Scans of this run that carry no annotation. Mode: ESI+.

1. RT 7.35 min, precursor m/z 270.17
big peaks (above 25% of base peak): 252.139, 234.109, 210.066, 192.124, 238.104 | mid-size peaks (5-25%): 224.222, 253.022, 226.220, 181.988, 217.118, 228.149 | small peaks (below 5%): 208.141, 184.085

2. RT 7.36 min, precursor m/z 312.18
big peaks (above 25% of base peak): 294.097, 250.153 | mid-size peaks (5-25%): 276.037, 268.125, 295.049, 266.149, 248.081, 252.045, 284.114, 232.224, 234.117 | small peaks (below 5%): 280.206, 302.671, 276.896

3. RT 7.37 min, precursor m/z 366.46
big peaks (above 25% of base peak): 348.075, 349.104 | mid-size peaks (5-25%): 322.180, 321.183, 320.231, 323.177, 304.077, 330.203, 331.106, 306.178, 335.200, 334.098, 338.154, 305.122, 280.215 | small peaks (below 5%): 302.207, 350.171, 307.190, 278.164

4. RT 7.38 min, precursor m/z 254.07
big peaks (above 25% of base peak): 236.109, 87.923, 147.969, 235.167, 179.950, 162.016, 101.983, 129.955 | mid-size peaks (5-25%): 169.965, 208.003, 116.094, 212.048, 113.915, 207.120, 218.112, 193.029, 158.036, 195.179, 237.094, 222.092, 190.078, 226.240, 220.104, 144.131, 210.102, 176.204 | small peaks (below 5%): 179.100, 209.176

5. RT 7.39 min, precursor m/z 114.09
big peaks (above 25% of base peak): 72.920, 95.995, 78.926 | mid-size peaks (5-25%): 96.935, 68.932

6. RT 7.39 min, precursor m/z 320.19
big peaks (above 25% of base peak): 302.153 | mid-size peaks (5-25%): 274.171, 303.088, 276.171, 284.157, 275.171, 260.180 | small peaks (below 5%): 258.216, 230.152

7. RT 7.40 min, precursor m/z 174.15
big peaks (above 25% of base peak): 156.024 | mid-size peaks (5-25%): 98.016, 115.962, 113.933 | small peaks (below 5%): 138.028

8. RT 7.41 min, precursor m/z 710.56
big peaks (above 25% of base peak): 692.107, 693.144, 666.940 | mid-size peaks (5-25%): 675.165, 674.085, 666.195, 678.137, 694.258, 688.263, 701.726, 506.328, 627.995, 650.125 | small peaks (below 5%): 687.697, 591.303, 656.921

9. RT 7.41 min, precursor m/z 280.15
big peaks (above 25% of base peak): 175.077, 174.164, 262.030 | mid-size peaks (5-25%): 237.137, 176.110, 236.071, 238.102, 157.099, 261.137 | small peaks (below 5%): 220.091, 156.024, 234.131

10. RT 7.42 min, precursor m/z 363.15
big peaks (above 25% of base peak): 345.104, 346.118, 344.235 | mid-size peaks (5-25%): 319.126, 318.278, 317.026, 327.062, 304.178, 320.166, 303.126, 331.089, 299.136 | small peaks (below 5%): 301.138, 316.256, 300.165, 328.171

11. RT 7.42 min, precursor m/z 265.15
big peaks (above 25% of base peak): 247.111 | mid-size peaks (5-25%): 219.070, 224.025, 248.208, 165.020, 205.078 | small peaks (below 5%): 237.138, 221.065

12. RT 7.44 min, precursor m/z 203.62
big peaks (above 25% of base peak): 186.028, 185.097, 162.061, 175.191 | mid-size peaks (5-25%): 176.078, 159.191, 126.010, 157.103, 186.985, 168.978, 194.031, 158.197, 161.064, 188.004, 168.051, 171.140, 143.866, 130.035, 147.003, 134.034 | small peaks (below 5%): 147.984

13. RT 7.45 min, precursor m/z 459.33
big peaks (above 25% of base peak): 441.234, 442.201, 440.669 | mid-size peaks (5-25%): 415.112, 424.260, 413.231, 423.079, 450.773, 414.228, 405.245, 395.085, 427.182, 416.217, 397.168 | small peaks (below 5%): 443.220, 387.086, 379.131, 398.289, 384.225, 321.050

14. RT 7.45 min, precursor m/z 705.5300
big peaks (above 25% of base peak): 687.177, 688.147 | mid-size peaks (5-25%): 686.548, 661.221, 660.204, 670.242, 669.035, 643.142, 624.772, 673.298, 633.105, 659.160, 644.830, 408.156, 675.262, 689.251, 651.317, 695.680, 606.153 | small peaks (below 5%): 682.380, 312.228, 662.444, 661.801, 614.891, 672.221, 571.102

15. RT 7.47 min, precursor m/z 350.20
big peaks (above 25% of base peak): 332.169 | mid-size peaks (5-25%): 333.097, 306.158, 304.189, 314.209, 331.275, 288.271, 305.175 | small peaks (below 5%): 291.084, 290.161

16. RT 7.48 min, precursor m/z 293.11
big peaks (above 25% of base peak): 275.090, 274.147 | mid-size peaks (5-25%): 247.063, 257.084, 276.036, 249.081, 246.122, 147.125, 261.032, 229.142, 283.924, 215.066, 248.074, 233.128, 232.082, 193.060, 173.087, 231.103, 258.181, 256.053, 191.100, 187.025 | small peaks (below 5%): 234.167, 205.200, 265.129, 133.052

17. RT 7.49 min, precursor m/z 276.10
big peaks (above 25% of base peak): 258.124, 257.083 | mid-size peaks (5-25%): 259.045, 143.003, 232.161, 230.045, 248.055, 216.056, 187.139, 231.108, 174.088, 244.189, 234.168, 217.190, 162.080 | small peaks (below 5%): 220.221, 189.146, 239.995, 214.051, 247.097

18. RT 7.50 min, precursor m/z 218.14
big peaks (above 25% of base peak): 183.053, 200.939 | mid-size peaks (5-25%): 200.046, 172.050, 168.023, 186.096 | small peaks (below 5%): 176.106, 174.068, 175.103, 146.943

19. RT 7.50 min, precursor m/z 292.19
big peaks (above 25% of base peak): 274.131 | mid-size peaks (5-25%): 275.159, 248.136, 246.116, 215.031, 257.150, 193.090, 247.148, 229.099, 173.097, 256.107, 233.128, 197.157, 187.175, 230.188 | small peaks (below 5%): 239.110, 211.059, 161.105, 232.166, 132.995, 119.049

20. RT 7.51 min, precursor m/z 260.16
big peaks (above 25% of base peak): 242.108, 214.018, 216.002, 232.176 | mid-size peaks (5-25%): 243.005, 218.122, 218.996, 215.147, 217.033, 199.979, 202.029, 224.173, 241.094, 228.113, 174.154, 156.022, 187.068, 245.086, 199.060, 250.977 | small peaks (below 5%): 229.208, 231.092, 201.236, 190.083, 232.993, 204.090, 186.182

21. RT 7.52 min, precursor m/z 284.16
big peaks (above 25% of base peak): 266.128 | mid-size peaks (5-25%): 240.106, 248.090, 224.085, 169.956, 222.107, 267.064, 238.070

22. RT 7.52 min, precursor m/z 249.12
big peaks (above 25% of base peak): 231.033 | mid-size peaks (5-25%): 203.075, 230.131, 205.006 | small peaks (below 5%): 232.025

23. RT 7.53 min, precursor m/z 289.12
big peaks (above 25% of base peak): 271.099, 245.092 | mid-size peaks (5-25%): 270.164, 272.171, 243.113, 244.011 | small peaks (below 5%): 253.164, 229.012, 280.308, 261.147

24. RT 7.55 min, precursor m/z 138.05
big peaks (above 25% of base peak): 96.017, 119.928, 109.996, 96.936 | mid-size peaks (5-25%): 110.975, 68.970, 121.086, 94.957 | small peaks (below 5%): 81.061

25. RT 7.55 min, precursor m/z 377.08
big peaks (above 25% of base peak): 359.117, 358.088, 360.139 | mid-size peaks (5-25%): 332.206, 333.196, 330.205, 341.052, 331.218, 316.259, 317.140, 259.010, 314.175, 176.948, 315.029, 340.169, 271.185, 367.840, 318.182, 348.123, 302.227, 257.024, 174.862 | small peaks (below 5%): 225.042, 265.076, 313.208, 345.220

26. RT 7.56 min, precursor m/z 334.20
big peaks (above 25% of base peak): 316.204, 236.078 | mid-size peaks (5-25%): 317.149, 290.228, 288.113, 302.066, 306.126, 272.152, 274.101, 254.178, 298.175 | small peaks (below 5%): 262.166, 289.221, 270.241, 220.087

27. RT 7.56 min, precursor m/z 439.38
big peaks (above 25% of base peak): 421.102, 422.158 | mid-size peaks (5-25%): 393.062, 395.181, 402.991, 396.248, 377.133, 394.100, 407.276, 404.028 | small peaks (below 5%): 379.067

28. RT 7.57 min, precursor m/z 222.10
big peaks (above 25% of base peak): 204.053, 148.042, 129.971 | mid-size peaks (5-25%): 115.973, 87.937, 203.140, 97.957, 143.984, 180.053, 162.011, 205.021 | small peaks (below 5%): 176.088

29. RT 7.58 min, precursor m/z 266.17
big peaks (above 25% of base peak): 178.098, 248.111 | mid-size peaks (5-25%): 220.098, 222.132, 249.024, 206.150 | small peaks (below 5%): 230.197

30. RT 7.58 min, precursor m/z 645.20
big peaks (above 25% of base peak): 627.130 | mid-size peaks (5-25%): 628.032, 626.261, 609.176, 601.181, 600.009, 557.116, 585.169, 601.811, 622.859, 636.275, 583.324, 599.264 | small peaks (below 5%): 565.218, 537.272, 592.328, 613.212, 635.752

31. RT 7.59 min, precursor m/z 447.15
big peaks (above 25% of base peak): 429.145, 428.136 | mid-size peaks (5-25%): 411.032, 403.105, 402.118, 430.131, 401.039, 437.959, 412.026, 384.213, 386.169, 410.123, 404.150, 385.151 | small peaks (below 5%): 400.055

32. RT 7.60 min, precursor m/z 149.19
big peaks (above 25% of base peak): 121.098, 116.992, 131.101, 132.004, 72.993, 134.117, 106.944 | mid-size peaks (5-25%): 59.000

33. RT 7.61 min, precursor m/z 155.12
big peaks (above 25% of base peak): 72.885, 136.971 | mid-size peaks (5-25%): 126.977, 94.973, 108.910, 138.040, 113.925, 113.080

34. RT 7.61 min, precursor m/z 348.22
big peaks (above 25% of base peak): 330.172, 331.093 | mid-size peaks (5-25%): 304.176, 302.126, 286.098, 303.047, 329.206, 312.164, 288.072, 313.009, 316.155, 260.215 | small peaks (below 5%): 287.200, 320.206, 306.192, 274.117

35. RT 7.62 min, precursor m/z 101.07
big peaks (above 25% of base peak): 82.912, 58.952, 72.951 | mid-size peaks (5-25%): 80.077, 55.954, 84.080, 73.980, 71.920

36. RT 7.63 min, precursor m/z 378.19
big peaks (above 25% of base peak): 360.120, 361.054, 259.175, 359.127, 334.078 | mid-size peaks (5-25%): 316.285, 332.158, 333.099, 260.159, 272.254, 317.192, 342.983, 318.193, 319.278, 290.220, 346.076, 314.148, 342.033, 368.993, 335.219, 331.082, 288.121, 315.154 | small peaks (below 5%): 289.237, 350.196, 298.212, 341.178

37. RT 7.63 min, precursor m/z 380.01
big peaks (above 25% of base peak): 362.056 | mid-size peaks (5-25%): 361.366, 334.058, 318.181, 290.041, 336.113, 276.070, 275.058 | small peaks (below 5%): 344.137, 335.267

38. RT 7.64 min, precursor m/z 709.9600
big peaks (above 25% of base peak): 692.104, 691.180, 665.258 | mid-size peaks (5-25%): 666.246, 674.183, 630.479, 648.309, 622.140, 656.448, 647.445, 693.144, 679.204, 629.281, 678.257, 655.674, 687.798, 511.200, 663.206, 682.273, 617.282, 603.300, 677.205, 673.131 | small peaks (below 5%): 674.929, 329.146, 664.162, 430.510, 611.332

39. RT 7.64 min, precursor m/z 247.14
big peaks (above 25% of base peak): 229.078, 219.092 | mid-size peaks (5-25%): 230.048, 200.992, 206.170, 188.050, 205.187, 202.160, 203.991, 203.116, 232.168, 214.977 | small peaks (below 5%): 238.239, 210.890

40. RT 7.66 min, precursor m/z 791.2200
big peaks (above 25% of base peak): 773.077 | mid-size peaks (5-25%): 774.048, 733.273, 729.023, 755.239, 746.912, 729.529, 686.730, 778.580, 701.206, 772.000, 769.411, 755.867, 764.201, 603.799, 781.119, 707.154, 629.036, 711.346, 688.714, 635.393, 560.302 | small peaks (below 5%): 782.227, 602.212, 586.795, 731.533, 631.961, 666.094

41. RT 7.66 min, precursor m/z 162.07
big peaks (above 25% of base peak): 119.929, 118.894 | small peaks (below 5%): 133.987

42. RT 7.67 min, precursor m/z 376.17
big peaks (above 25% of base peak): 358.177, 359.080 | mid-size peaks (5-25%): 332.162, 357.173, 330.155, 314.174, 331.168, 341.015, 316.175, 340.138, 349.162, 312.231 | small peaks (below 5%): 315.109, 348.196, 344.075

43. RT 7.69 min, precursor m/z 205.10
big peaks (above 25% of base peak): 187.088, 158.976 | mid-size peaks (5-25%): 177.178, 188.063, 163.074, 144.981, 161.033, 160.177, 173.016, 174.161 | small peaks (below 5%): 125.151, 169.038

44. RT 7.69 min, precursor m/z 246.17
big peaks (above 25% of base peak): 228.086 | mid-size peaks (5-25%): 200.048, 186.123, 202.093, 229.032, 187.150, 204.216, 214.186, 203.203, 168.037, 190.190 | small peaks (below 5%): 172.065, 183.188, 217.271, 85.995

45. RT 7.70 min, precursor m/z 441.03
big peaks (above 25% of base peak): 422.237, 423.128 | mid-size peaks (5-25%): 405.118, 397.197, 396.193, 404.157, 379.245, 424.160, 395.149, 380.264, 394.164, 378.277, 381.220, 408.918, 432.183 | small peaks (below 5%): 368.225, 386.988, 431.392, 352.277

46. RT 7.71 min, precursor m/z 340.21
big peaks (above 25% of base peak): 322.139, 282.107, 264.179, 323.097 | mid-size peaks (5-25%): 304.154, 294.113, 296.145, 279.984, 278.295, 331.072, 295.124 | small peaks (below 5%): 222.115, 281.070, 260.070

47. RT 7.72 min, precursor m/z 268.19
big peaks (above 25% of base peak): 250.109 | mid-size peaks (5-25%): 208.165, 194.085, 222.164, 251.093, 232.220, 224.190, 221.126, 223.050 | small peaks (below 5%): 226.009, 235.991

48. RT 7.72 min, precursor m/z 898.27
big peaks (above 25% of base peak): 880.027, 879.290, 880.612 | mid-size peaks (5-25%): 875.812, 869.403, 862.236, 526.823, 834.296, 836.369, 853.240, 790.776, 799.362, 853.751, 484.664, 888.822, 854.404, 565.357, 809.182, 842.007, 476.144, 380.905, 662.400, 467.986 | small peaks (below 5%): 816.987, 412.982, 822.619, 438.032, 572.282

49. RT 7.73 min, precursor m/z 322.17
big peaks (above 25% of base peak): 304.103 | mid-size peaks (5-25%): 276.146, 305.102, 278.068, 262.152, 286.155, 260.141, 294.159, 289.999 | small peaks (below 5%): 287.102

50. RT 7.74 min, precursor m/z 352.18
big peaks (above 25% of base peak): 334.165, 335.101 | mid-size peaks (5-25%): 333.205, 308.187, 316.084, 292.142, 306.110, 307.155, 290.148, 320.080, 309.136, 289.077, 291.267 | small peaks (below 5%): 293.191, 288.100, 265.070

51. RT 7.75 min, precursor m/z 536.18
big peaks (above 25% of base peak): 518.163 | mid-size peaks (5-25%): 517.230, 519.156, 492.182, 500.242, 475.287, 501.186, 491.188, 526.645, 504.303, 490.176 | small peaks (below 5%): 499.347, 474.326

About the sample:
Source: Ircinia campana
MS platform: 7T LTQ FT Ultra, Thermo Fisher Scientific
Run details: method: reverse phase LC, positive ESI, FT-ICR; setting: near-shore hard bottom reef; treatment: exhalent seawater; material: seawater dissolved organic matter extract
Data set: MetaboLights MTBLS281 - GNPS Sponge exhalent seawater contains a unique chemical profile of dissolved organic matter
Repository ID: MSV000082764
